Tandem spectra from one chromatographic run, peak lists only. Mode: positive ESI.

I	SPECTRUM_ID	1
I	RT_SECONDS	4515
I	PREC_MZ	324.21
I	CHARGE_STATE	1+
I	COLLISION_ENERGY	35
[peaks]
[212.06:0.03]
[268.10:1.00]

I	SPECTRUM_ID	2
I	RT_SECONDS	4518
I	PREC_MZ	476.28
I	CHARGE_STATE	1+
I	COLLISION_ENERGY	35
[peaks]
[244.27:0.03]
[261.19:0.04]
[262.18:0.04]
[335.31:0.43]
[336.23:0.65]
[415.13:0.05]
[416.25:0.10]
[458.22:0.46]
[459.20:1.00]

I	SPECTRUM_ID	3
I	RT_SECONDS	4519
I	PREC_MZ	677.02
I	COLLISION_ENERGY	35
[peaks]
[197.01:0.28]
[403.15:0.63]
[450.09:0.25]
[454.95:0.23]
[457.35:0.22]
[460.37:0.37]
[513.57:0.40]
[515.08:0.35]
[540.81:0.31]
[546.37:0.39]
[557.15:0.22]
[562.79:1.00]
[573.07:0.29]
[579.31:0.26]
[589.34:0.59]
[607.49:0.33]
[625.46:0.27]
[627.22:0.45]
[637.67:0.59]
[641.26:0.93]
[658.89:0.96]
[667.49:0.54]

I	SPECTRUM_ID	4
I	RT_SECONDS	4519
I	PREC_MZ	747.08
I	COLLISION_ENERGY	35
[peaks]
[282.27:0.13]
[351.23:0.21]
[363.36:0.24]
[382.08:0.22]
[427.44:0.31]
[461.31:0.12]
[497.52:0.19]
[503.44:0.17]
[520.30:0.12]
[544.26:0.20]
[557.45:0.46]
[573.27:0.12]
[595.12:0.56]
[659.51:0.23]
[668.42:0.23]
[673.42:0.37]
[685.41:0.42]
[701.89:0.21]
[702.72:0.43]
[713.45:0.12]
[729.07:1.00]
[743.85:0.14]

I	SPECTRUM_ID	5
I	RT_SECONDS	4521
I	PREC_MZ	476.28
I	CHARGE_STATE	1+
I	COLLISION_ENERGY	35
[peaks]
[262.23:0.02]
[335.34:0.14]
[336.22:0.50]
[416.30:0.07]
[459.11:1.00]

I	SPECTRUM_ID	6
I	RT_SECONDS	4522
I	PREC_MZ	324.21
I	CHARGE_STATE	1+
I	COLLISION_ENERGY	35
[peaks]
[212.04:0.04]
[268.10:1.00]

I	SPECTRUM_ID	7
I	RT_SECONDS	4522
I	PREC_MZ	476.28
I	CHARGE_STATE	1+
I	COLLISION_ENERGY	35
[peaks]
[243.08:0.04]
[254.12:0.03]
[295.68:0.02]
[315.19:0.03]
[335.22:0.10]
[336.36:0.12]
[337.32:0.41]
[442.95:0.02]
[458.30:0.03]
[460.23:1.00]
[461.41:0.04]

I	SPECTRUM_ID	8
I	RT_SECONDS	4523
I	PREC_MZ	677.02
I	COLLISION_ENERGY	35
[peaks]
[223.18:0.46]
[245.07:0.50]
[267.24:0.38]
[299.06:1.00]
[302.22:0.33]
[340.13:0.35]
[352.12:0.30]
[363.47:0.26]
[367.04:0.31]
[378.54:0.76]
[447.44:0.44]
[462.33:0.84]
[514.44:0.27]
[517.39:0.60]
[574.22:0.28]
[587.27:0.27]
[614.07:0.38]
[630.34:0.45]
[657.76:0.38]
[658.64:0.67]
[659.47:0.30]
[676.90:0.28]

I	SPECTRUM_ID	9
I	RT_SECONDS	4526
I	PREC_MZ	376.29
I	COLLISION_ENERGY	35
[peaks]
[170.91:0.09]
[181.19:0.07]
[225.08:0.08]
[237.05:0.07]
[250.34:0.11]
[252.21:0.07]
[253.45:0.11]
[255.12:0.14]
[276.99:0.09]
[298.10:0.08]
[299.21:0.08]
[313.19:0.06]
[327.10:0.32]
[330.44:0.08]
[334.54:0.15]
[340.29:0.10]
[341.22:1.00]
[344.92:0.37]
[349.10:0.12]
[358.42:0.85]
[359.35:0.49]
[376.50:0.07]

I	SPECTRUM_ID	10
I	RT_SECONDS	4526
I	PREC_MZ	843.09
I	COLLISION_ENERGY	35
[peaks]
[405.28:0.14]
[410.16:0.35]
[472.23:0.21]
[483.14:0.19]
[497.08:0.52]
[529.53:0.45]
[573.85:0.34]
[591.34:0.76]
[663.62:0.57]
[688.21:0.35]
[778.51:0.33]
[798.49:0.39]
[799.18:0.30]
[810.24:0.71]
[824.12:1.00]
[825.29:0.89]
[842.72:0.95]

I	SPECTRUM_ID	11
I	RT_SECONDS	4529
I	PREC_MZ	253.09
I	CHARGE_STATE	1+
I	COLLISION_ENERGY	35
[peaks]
[128.82:0.10]
[129.85:0.11]
[146.96:0.05]
[150.90:1.00]
[151.87:0.78]
[152.83:0.04]
[180.13:0.06]
[183.04:0.05]
[190.12:0.05]
[193.87:0.04]
[196.99:0.05]
[198.09:0.05]
[205.97:0.09]
[208.13:0.04]
[209.89:0.05]
[211.19:0.06]
[218.13:0.09]
[226.20:0.17]
[236.06:0.30]
[237.01:0.05]
[238.33:0.06]
[239.13:0.32]

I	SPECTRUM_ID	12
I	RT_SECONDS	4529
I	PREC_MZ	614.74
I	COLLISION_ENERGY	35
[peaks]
[177.29:0.14]
[209.00:0.22]
[214.87:0.15]
[216.21:0.14]
[280.34:0.18]
[285.08:0.15]
[307.29:0.19]
[325.41:0.16]
[335.32:0.18]
[345.20:0.24]
[368.27:0.30]
[471.90:0.18]
[475.49:0.17]
[540.20:0.26]
[554.95:0.26]
[559.52:0.18]
[562.99:0.16]
[565.23:0.35]
[576.69:0.28]
[579.48:0.17]
[596.28:1.00]
[597.24:0.65]

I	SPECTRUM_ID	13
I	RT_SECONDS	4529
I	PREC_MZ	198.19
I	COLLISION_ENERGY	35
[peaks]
[66.88:0.17]
[68.90:0.57]
[71.88:0.22]
[78.92:0.19]
[80.91:0.53]
[82.87:1.00]
[85.86:0.18]
[92.86:0.47]
[94.93:0.59]
[96.95:1.00]
[99.94:0.38]
[106.89:0.61]
[108.99:0.16]
[110.89:0.34]
[114.01:0.33]
[120.98:0.80]
[125.02:0.22]
[127.96:0.36]
[135.05:0.19]
[156.04:0.13]
[163.07:0.15]
[180.11:0.31]

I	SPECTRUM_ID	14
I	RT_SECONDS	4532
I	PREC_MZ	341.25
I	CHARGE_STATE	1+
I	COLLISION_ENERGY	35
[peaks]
[307.14:0.04]
[325.19:1.00]

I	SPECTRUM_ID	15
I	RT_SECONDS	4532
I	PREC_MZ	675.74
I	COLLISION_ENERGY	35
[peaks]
[193.02:0.26]
[236.10:0.24]
[284.06:0.17]
[347.10:0.19]
[395.37:0.15]
[411.41:0.19]
[421.26:0.19]
[443.25:0.24]
[479.29:0.22]
[513.40:0.90]
[514.92:0.18]
[517.49:0.31]
[522.41:0.34]
[526.86:0.16]
[529.16:0.27]
[545.11:0.27]
[602.24:0.17]
[621.29:0.24]
[636.22:0.18]
[640.00:1.00]
[657.34:0.40]
[658.30:0.67]

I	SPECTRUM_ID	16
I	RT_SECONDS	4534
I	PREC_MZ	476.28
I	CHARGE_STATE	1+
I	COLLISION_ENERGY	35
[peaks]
[154.96:0.02]
[243.27:0.03]
[261.25:0.06]
[304.27:0.03]
[335.31:0.83]
[415.22:0.11]
[458.25:1.00]

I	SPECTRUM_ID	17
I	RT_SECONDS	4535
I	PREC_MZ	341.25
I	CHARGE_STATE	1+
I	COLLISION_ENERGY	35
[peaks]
[307.23:0.04]
[325.19:1.00]

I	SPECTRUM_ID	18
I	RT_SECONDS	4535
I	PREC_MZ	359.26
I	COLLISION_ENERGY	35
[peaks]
[247.25:0.03]
[251.15:0.05]
[265.20:0.04]
[271.12:0.02]
[296.23:0.03]
[298.98:0.03]
[315.29:0.03]
[317.87:0.02]
[323.32:0.09]
[341.18:1.00]
[341.78:0.02]

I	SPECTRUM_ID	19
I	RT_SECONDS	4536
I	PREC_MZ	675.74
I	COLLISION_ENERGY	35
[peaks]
[250.83:0.29]
[351.25:0.21]
[371.08:0.19]
[383.26:0.24]
[386.38:0.23]
[410.19:0.17]
[431.20:0.44]
[467.03:0.25]
[482.66:0.33]
[527.38:0.25]
[545.83:0.43]
[556.46:0.28]
[583.17:0.41]
[601.27:0.40]
[612.88:0.19]
[618.08:0.20]
[630.52:0.48]
[631.20:0.19]
[640.38:0.20]
[656.84:0.51]
[657.61:1.00]
[658.40:0.22]

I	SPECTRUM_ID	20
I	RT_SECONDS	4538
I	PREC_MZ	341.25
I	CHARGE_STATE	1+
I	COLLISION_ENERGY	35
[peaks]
[307.17:0.04]
[325.29:1.00]

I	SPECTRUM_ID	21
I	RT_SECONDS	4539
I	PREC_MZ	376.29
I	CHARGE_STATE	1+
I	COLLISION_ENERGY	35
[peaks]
[122.25:0.09]
[125.01:0.07]
[136.05:0.10]
[159.10:0.08]
[195.09:0.07]
[305.33:0.07]
[308.95:0.16]
[313.15:0.18]
[317.09:0.13]
[319.31:0.09]
[321.95:0.09]
[327.08:0.34]
[331.12:0.12]
[332.48:0.07]
[335.16:0.17]
[340.70:0.28]
[341.35:0.87]
[345.04:0.16]
[348.92:0.13]
[358.31:0.83]
[359.26:1.00]
[376.59:0.10]

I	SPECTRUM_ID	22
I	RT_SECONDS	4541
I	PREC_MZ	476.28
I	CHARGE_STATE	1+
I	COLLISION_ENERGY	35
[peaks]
[261.14:0.06]
[335.24:0.84]
[378.37:0.03]
[415.24:0.09]
[458.26:1.00]
[459.20:0.03]

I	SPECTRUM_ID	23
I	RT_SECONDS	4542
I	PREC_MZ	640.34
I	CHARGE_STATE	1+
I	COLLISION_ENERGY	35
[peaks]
[187.78:0.02]
[224.09:0.02]
[286.07:0.07]
[337.38:0.05]
[396.26:0.03]
[441.39:0.03]
[538.55:0.03]
[544.24:0.05]
[556.29:0.18]
[582.49:0.04]
[586.14:0.05]
[590.55:0.02]
[604.23:0.32]
[622.18:1.00]
[622.98:0.02]
[632.67:0.04]

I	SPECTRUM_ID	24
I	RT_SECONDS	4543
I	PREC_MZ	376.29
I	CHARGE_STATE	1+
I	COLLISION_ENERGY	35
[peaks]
[168.70:0.13]
[170.94:0.06]
[172.47:0.05]
[179.30:0.08]
[183.00:0.08]
[194.94:0.05]
[205.03:0.09]
[213.14:0.05]
[238.98:0.07]
[253.18:0.12]
[312.15:0.07]
[314.33:0.08]
[316.26:0.11]
[317.97:0.11]
[327.22:0.14]
[331.22:0.09]
[332.23:0.04]
[341.21:1.00]
[348.33:0.10]
[358.51:0.73]
[359.29:0.59]
[366.80:0.06]

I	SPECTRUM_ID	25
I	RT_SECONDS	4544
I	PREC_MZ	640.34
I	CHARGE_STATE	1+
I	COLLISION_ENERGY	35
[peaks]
[224.12:0.02]
[286.01:0.06]
[337.44:0.04]
[369.70:0.03]
[498.25:0.02]
[538.41:0.04]
[544.28:0.06]
[556.17:0.28]
[586.50:0.04]
[604.23:0.33]
[612.77:0.02]
[622.22:1.00]
[623.29:0.02]

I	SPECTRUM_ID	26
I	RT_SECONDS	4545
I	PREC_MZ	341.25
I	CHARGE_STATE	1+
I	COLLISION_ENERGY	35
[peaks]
[109.04:0.02]
[150.08:0.03]
[248.23:0.02]
[300.02:0.02]
[306.27:0.02]
[323.60:0.04]
[324.21:1.00]
[325.35:0.02]

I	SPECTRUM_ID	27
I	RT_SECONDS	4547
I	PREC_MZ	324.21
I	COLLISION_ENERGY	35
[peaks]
[212.14:0.03]
[268.12:1.00]

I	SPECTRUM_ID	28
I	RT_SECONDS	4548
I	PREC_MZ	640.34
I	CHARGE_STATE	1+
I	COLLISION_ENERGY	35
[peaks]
[206.00:0.03]
[286.09:0.02]
[303.89:0.04]
[337.43:0.05]
[538.37:0.04]
[544.25:0.02]
[556.21:0.51]
[586.22:0.12]
[597.38:0.02]
[604.28:0.43]
[622.27:1.00]

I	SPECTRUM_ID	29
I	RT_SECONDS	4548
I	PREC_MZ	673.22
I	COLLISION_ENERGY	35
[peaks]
[206.92:0.30]
[310.45:0.29]
[319.03:0.24]
[362.14:0.26]
[399.18:0.70]
[425.28:0.32]
[438.25:0.53]
[483.60:0.56]
[487.56:0.40]
[500.98:0.60]
[521.42:0.58]
[538.42:0.36]
[543.14:0.24]
[624.78:0.44]
[626.67:0.99]
[636.66:0.22]
[637.40:0.42]
[640.84:1.00]
[641.51:0.54]
[654.93:0.95]
[656.18:0.52]
[664.41:0.82]

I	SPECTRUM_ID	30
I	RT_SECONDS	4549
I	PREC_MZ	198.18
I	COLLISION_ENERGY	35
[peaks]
[66.81:0.16]
[68.87:0.39]
[70.86:0.14]
[71.90:0.22]
[78.83:0.17]
[80.86:0.51]
[82.86:0.93]
[85.94:0.26]
[92.87:0.38]
[94.84:0.51]
[96.84:1.00]
[99.73:0.37]
[106.89:0.65]
[109.03:0.11]
[110.17:0.15]
[111.01:0.44]
[114.01:0.34]
[120.99:0.37]
[127.97:0.25]
[156.12:0.19]
[163.15:0.16]
[180.10:0.34]

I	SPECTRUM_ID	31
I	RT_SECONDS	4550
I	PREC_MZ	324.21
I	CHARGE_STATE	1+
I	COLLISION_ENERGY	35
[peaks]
[212.09:0.04]
[268.12:1.00]

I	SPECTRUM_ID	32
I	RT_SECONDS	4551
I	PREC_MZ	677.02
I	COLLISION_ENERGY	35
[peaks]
[356.29:0.31]
[372.66:0.66]
[403.42:0.47]
[408.23:0.78]
[419.70:0.33]
[439.08:0.54]
[457.23:0.25]
[460.92:0.27]
[504.37:0.58]
[515.54:0.25]
[535.05:0.68]
[563.21:0.25]
[575.27:0.41]
[578.49:0.76]
[606.52:0.44]
[615.44:0.32]
[631.54:0.40]
[641.27:0.37]
[642.19:0.53]
[658.17:0.46]
[659.40:1.00]
[661.03:0.50]

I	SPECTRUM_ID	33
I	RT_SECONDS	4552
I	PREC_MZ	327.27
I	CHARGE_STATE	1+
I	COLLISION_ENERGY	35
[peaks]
[129.13:0.03]
[129.95:0.03]
[143.95:0.03]
[144.90:0.02]
[213.06:0.02]
[214.13:0.08]
[226.99:0.03]
[228.08:0.03]
[250.03:0.08]
[268.28:0.05]
[282.26:0.07]
[292.27:0.04]
[310.16:1.00]
[311.23:0.06]

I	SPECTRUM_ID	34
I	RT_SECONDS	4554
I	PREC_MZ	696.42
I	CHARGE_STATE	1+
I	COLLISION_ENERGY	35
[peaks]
[229.11:0.29]
[245.33:0.31]
[312.94:0.14]
[343.29:0.18]
[355.01:0.80]
[423.15:0.40]
[444.22:0.22]
[499.21:1.00]
[502.54:0.24]
[513.50:0.13]
[516.98:0.47]
[550.04:0.14]
[605.75:0.22]
[608.30:0.22]
[636.66:0.13]
[637.31:0.14]
[638.65:0.22]
[650.47:0.15]
[661.03:0.44]
[664.39:0.31]
[678.22:0.51]
[679.46:0.13]

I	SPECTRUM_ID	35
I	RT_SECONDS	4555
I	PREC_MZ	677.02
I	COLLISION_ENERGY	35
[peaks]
[208.79:0.29]
[227.20:0.21]
[287.24:0.25]
[299.05:0.21]
[311.32:0.24]
[355.36:0.23]
[385.10:0.37]
[421.32:0.29]
[441.41:0.19]
[454.37:0.22]
[459.36:0.50]
[490.11:0.20]
[515.10:1.00]
[515.74:0.23]
[619.15:0.29]
[627.25:0.22]
[640.49:0.46]
[641.35:0.37]
[644.18:0.38]
[658.36:0.67]
[659.01:0.43]
[662.08:0.48]

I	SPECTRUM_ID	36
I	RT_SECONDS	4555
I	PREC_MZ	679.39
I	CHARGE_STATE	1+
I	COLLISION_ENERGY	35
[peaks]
[193.17:0.20]
[345.45:0.41]
[363.32:0.35]
[370.14:0.23]
[386.43:0.23]
[399.36:0.18]
[406.39:0.30]
[431.07:0.65]
[433.28:0.21]
[449.32:0.34]
[460.80:0.22]
[494.17:0.20]
[498.02:0.19]
[505.17:0.75]
[523.40:0.21]
[605.72:0.64]
[621.21:0.19]
[637.38:0.74]
[655.06:0.23]
[659.33:0.24]
[660.68:1.00]
[661.33:0.70]

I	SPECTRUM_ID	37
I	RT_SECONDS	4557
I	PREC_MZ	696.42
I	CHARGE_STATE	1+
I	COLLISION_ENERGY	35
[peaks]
[245.34:0.15]
[255.08:0.06]
[262.96:0.21]
[267.06:0.06]
[271.19:0.08]
[305.08:0.07]
[337.07:0.18]
[355.13:0.50]
[407.39:0.08]
[499.30:1.00]
[516.70:0.27]
[559.40:0.06]
[569.07:0.11]
[606.00:0.08]
[608.51:0.09]
[612.35:0.06]
[637.30:0.06]
[658.86:0.10]
[661.21:0.69]
[664.41:0.17]
[678.29:0.87]
[679.07:0.29]

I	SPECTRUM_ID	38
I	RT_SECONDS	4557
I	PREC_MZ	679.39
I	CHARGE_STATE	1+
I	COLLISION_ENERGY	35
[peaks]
[263.56:0.24]
[291.93:0.23]
[369.43:0.31]
[371.05:0.20]
[409.54:0.19]
[436.41:0.67]
[441.12:0.34]
[451.36:0.20]
[459.34:0.30]
[463.34:0.22]
[499.68:0.25]
[519.71:0.21]
[524.25:0.32]
[531.46:0.45]
[571.40:0.19]
[602.80:0.22]
[604.83:0.22]
[608.41:0.31]
[636.71:0.38]
[638.27:0.36]
[661.12:1.00]
[662.34:0.32]

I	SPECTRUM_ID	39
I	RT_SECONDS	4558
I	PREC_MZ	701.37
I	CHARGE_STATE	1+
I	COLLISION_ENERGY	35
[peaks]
[245.08:0.02]
[275.16:0.02]
[305.11:0.03]
[347.04:0.17]
[348.16:0.03]
[365.12:0.26]
[421.15:0.15]
[539.38:1.00]
[540.33:0.27]
[682.71:0.02]

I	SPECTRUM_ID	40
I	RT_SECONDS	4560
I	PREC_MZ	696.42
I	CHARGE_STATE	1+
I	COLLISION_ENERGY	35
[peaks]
[219.98:0.02]
[245.31:0.08]
[263.17:0.14]
[297.51:0.02]
[337.24:0.38]
[349.09:0.03]
[355.06:0.70]
[443.33:0.04]
[447.93:0.04]
[459.64:0.05]
[479.04:0.03]
[498.12:0.02]
[499.31:1.00]
[516.78:0.15]
[576.32:0.03]
[606.12:0.04]
[638.04:0.02]
[661.19:0.52]
[664.45:0.06]
[678.06:0.10]
[678.72:0.22]

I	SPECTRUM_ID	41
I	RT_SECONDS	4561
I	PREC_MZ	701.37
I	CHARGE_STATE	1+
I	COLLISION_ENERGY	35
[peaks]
[305.05:0.02]
[347.14:0.16]
[365.14:0.29]
[366.15:0.04]
[421.09:0.14]
[539.35:1.00]
[540.46:0.22]

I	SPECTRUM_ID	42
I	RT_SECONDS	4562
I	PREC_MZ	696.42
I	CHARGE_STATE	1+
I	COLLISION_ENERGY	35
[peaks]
[252.16:0.08]
[253.20:0.07]
[337.25:0.08]
[338.40:0.07]
[355.79:1.00]
[356.75:0.13]
[423.48:0.10]
[446.00:0.11]
[451.55:0.08]
[463.51:0.11]
[499.32:0.09]
[500.27:0.32]
[516.84:0.10]
[625.09:0.10]
[637.20:0.36]
[651.36:0.22]
[660.55:0.07]
[661.45:0.09]
[662.34:0.22]
[663.30:0.18]
[666.60:0.12]
[678.94:0.34]

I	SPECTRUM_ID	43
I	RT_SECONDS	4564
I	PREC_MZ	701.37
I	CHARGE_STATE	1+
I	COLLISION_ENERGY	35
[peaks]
[305.11:0.03]
[347.16:0.15]
[365.16:0.28]
[366.15:0.02]
[421.22:0.17]
[539.33:1.00]
[540.38:0.25]

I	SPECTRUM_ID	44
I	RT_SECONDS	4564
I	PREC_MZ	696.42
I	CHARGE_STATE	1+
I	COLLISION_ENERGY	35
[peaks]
[263.35:0.14]
[264.04:0.19]
[337.27:0.21]
[338.38:0.19]
[354.77:0.34]
[356.19:0.30]
[484.17:0.13]
[485.51:0.16]
[499.62:0.31]
[500.31:1.00]
[516.89:0.13]
[525.31:0.13]
[561.18:0.17]
[607.25:0.16]
[621.24:0.21]
[634.32:0.22]
[638.45:0.31]
[639.44:0.21]
[661.69:0.29]
[662.40:0.69]
[672.11:0.17]
[679.63:0.35]

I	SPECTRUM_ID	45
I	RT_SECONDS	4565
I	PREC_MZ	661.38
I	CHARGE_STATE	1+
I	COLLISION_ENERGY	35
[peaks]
[245.27:0.09]
[263.19:0.09]
[317.28:0.08]
[325.28:0.05]
[335.38:0.05]
[337.22:0.56]
[347.12:0.06]
[353.29:0.19]
[367.16:0.06]
[371.29:0.35]
[377.29:0.06]
[379.31:0.11]
[389.22:0.18]
[391.24:0.07]
[407.31:0.10]
[421.33:0.09]
[427.34:0.14]
[445.34:0.74]
[463.37:0.72]
[481.33:1.00]
[499.24:0.28]
[643.34:0.18]

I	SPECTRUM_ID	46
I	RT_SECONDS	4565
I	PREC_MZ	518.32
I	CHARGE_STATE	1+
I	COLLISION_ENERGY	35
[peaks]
[183.95:1.00]
[500.32:0.56]

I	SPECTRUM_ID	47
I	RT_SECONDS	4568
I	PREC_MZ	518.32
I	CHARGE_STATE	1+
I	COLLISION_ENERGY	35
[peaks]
[184.00:1.00]
[500.32:0.58]

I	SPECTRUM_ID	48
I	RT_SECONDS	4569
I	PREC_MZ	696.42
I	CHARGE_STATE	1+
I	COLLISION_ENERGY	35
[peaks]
[312.71:0.18]
[337.43:0.29]
[338.12:0.34]
[339.25:0.23]
[351.29:0.19]
[355.02:0.89]
[356.01:0.96]
[359.19:0.25]
[454.51:0.21]
[463.39:0.17]
[482.64:0.16]
[499.41:0.52]
[500.33:0.84]
[509.16:0.19]
[517.67:0.86]
[602.43:0.19]
[605.23:0.26]
[621.99:0.21]
[625.29:0.19]
[643.49:0.22]
[662.01:1.00]
[679.68:0.54]

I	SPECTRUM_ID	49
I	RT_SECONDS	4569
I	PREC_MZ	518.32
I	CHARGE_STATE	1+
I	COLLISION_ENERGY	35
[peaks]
[183.98:1.00]
[184.99:0.24]
[500.34:0.16]
[501.35:0.64]

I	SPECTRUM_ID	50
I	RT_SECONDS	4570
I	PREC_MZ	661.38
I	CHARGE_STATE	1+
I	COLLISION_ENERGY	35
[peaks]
[245.22:0.09]
[263.19:0.11]
[317.21:0.06]
[329.31:0.08]
[337.33:0.61]
[343.26:0.06]
[347.21:0.09]
[353.27:0.19]
[355.29:0.06]
[367.28:0.06]
[371.36:0.27]
[379.34:0.07]
[389.26:0.10]
[391.41:0.06]
[407.25:0.08]
[421.38:0.11]
[427.49:0.15]
[445.41:0.78]
[463.35:0.41]
[481.26:1.00]
[499.27:0.17]
[643.12:0.15]

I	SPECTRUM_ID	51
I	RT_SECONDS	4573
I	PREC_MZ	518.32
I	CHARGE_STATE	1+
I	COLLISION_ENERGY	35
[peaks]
[183.94:1.00]
[500.32:0.62]

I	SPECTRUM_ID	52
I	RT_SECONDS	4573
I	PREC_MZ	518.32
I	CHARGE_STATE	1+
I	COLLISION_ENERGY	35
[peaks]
[183.98:1.00]
[184.98:0.21]
[500.32:0.15]
[501.33:0.53]

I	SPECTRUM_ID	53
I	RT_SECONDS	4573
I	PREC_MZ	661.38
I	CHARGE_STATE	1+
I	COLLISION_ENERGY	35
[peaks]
[255.12:0.08]
[263.18:0.06]
[303.33:0.05]
[305.35:0.07]
[311.24:0.07]
[319.12:0.05]
[329.32:0.07]
[335.22:0.09]
[337.28:0.39]
[347.37:0.09]
[353.28:0.15]
[371.19:0.29]
[389.36:0.07]
[391.36:0.06]
[407.15:0.08]
[421.29:0.11]
[427.26:0.20]
[445.40:0.56]
[463.38:0.63]
[481.31:1.00]
[499.27:0.27]
[643.27:0.14]

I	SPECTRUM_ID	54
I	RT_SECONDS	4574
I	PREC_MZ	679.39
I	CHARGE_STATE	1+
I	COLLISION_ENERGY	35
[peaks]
[197.23:0.23]
[313.25:0.26]
[328.05:0.22]
[353.19:0.74]
[361.31:0.50]
[403.09:0.41]
[414.32:0.20]
[469.18:0.43]
[499.76:1.00]
[509.71:0.32]
[530.61:0.12]
[536.15:0.45]
[561.61:0.32]
[566.46:0.14]
[573.57:0.34]
[627.74:0.36]
[628.55:0.17]
[634.16:0.14]
[647.76:0.17]
[648.62:0.54]
[661.86:0.58]
[679.78:0.21]

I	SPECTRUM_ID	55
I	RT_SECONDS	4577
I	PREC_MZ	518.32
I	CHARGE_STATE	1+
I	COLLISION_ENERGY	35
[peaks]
[183.97:1.00]
[184.98:0.20]
[500.31:0.14]
[501.31:0.60]

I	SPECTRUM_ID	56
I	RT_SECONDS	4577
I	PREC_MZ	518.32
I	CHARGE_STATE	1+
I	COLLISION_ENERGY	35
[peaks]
[183.99:1.00]
[184.97:0.42]
[185.96:0.29]
[500.38:0.06]
[502.34:0.99]

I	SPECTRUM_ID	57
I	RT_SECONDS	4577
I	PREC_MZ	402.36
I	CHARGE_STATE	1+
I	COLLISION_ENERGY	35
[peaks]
[283.27:1.00]

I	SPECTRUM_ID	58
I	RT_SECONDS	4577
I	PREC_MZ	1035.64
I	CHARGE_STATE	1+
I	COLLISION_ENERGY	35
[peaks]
[500.29:0.40]
[518.28:1.00]
[532.41:0.04]
[701.26:0.13]
[976.27:0.03]

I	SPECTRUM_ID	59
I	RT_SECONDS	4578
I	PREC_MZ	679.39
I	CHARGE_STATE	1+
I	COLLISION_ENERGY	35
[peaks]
[358.94:0.29]
[372.01:0.42]
[429.25:0.36]
[476.29:0.43]
[487.30:0.24]
[540.15:0.54]
[594.37:0.33]
[620.72:0.73]
[626.78:0.62]
[634.14:0.48]
[662.07:1.00]
[663.45:0.81]
[664.71:0.22]

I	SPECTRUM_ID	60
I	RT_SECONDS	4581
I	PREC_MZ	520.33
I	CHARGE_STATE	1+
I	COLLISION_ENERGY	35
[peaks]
[183.96:1.00]
[184.99:0.44]
[185.96:0.31]
[500.33:0.04]
[501.49:0.08]
[502.36:0.98]

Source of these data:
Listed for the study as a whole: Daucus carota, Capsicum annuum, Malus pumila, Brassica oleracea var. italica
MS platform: LTQ-FT (Thermo Fisher Scientific)
Run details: tissue: fruit; organism: Cucurbita maxima; isolate: KDRI2022_SE62_KP014
Project: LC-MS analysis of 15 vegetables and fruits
